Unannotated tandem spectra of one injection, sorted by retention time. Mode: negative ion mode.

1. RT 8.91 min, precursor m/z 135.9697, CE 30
65.013 6
80.963 8
92.024 100
92.049 12
93.027 12
93.033 96
93.044 14
99.924 7
108.044 11
109.003 27
135.970 92

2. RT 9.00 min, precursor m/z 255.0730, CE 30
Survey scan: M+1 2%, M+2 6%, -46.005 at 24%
163.162 68
211.170 89
237.151 100

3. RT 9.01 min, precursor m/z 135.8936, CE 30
65.013 4
80.964 5
92.024 100
92.049 11
93.027 8
93.033 45
99.924 6
108.044 5
109.003 13
135.894 50

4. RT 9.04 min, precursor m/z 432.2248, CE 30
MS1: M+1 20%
61.987 100
187.097 4

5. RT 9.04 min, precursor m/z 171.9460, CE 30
74.023 20
99.925 30
111.080 14
115.919 63
127.075 13
127.111 10
128.106 5
130.086 33
144.044 4
154.946 100
171.946 67

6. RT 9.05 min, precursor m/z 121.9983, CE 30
61.987 7
65.997 6
66.033 6
94.028 100
95.012 18

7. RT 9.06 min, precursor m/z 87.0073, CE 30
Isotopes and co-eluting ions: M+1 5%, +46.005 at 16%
59.012 5
59.983 2
87.007 100

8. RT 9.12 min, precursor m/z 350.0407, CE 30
61.987 100
191.068 9
269.046 10
270.050 4

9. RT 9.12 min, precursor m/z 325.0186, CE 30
61.944 38
117.911 47
154.946 100
213.012 48
290.842 50

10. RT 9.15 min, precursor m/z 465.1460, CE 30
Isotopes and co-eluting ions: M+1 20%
61.986 6
78.958 100
285.127 33
465.146 39

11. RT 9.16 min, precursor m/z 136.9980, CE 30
65.997 5
93.033 100
94.028 7
109.003 27

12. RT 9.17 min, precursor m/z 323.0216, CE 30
121.029 16
154.946 100
161.989 16
242.090 27

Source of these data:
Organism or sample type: Mus musculus
Instrument: Thermo Q Exactive Orbitrap
Preparation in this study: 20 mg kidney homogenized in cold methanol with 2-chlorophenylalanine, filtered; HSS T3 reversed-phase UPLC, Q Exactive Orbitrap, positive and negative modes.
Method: negative mode
Time: day 21 after surgery
Strain: C57BL/6
Treatment: unilateral ischemia-reperfusion (UIR)
Material: kidney
Title: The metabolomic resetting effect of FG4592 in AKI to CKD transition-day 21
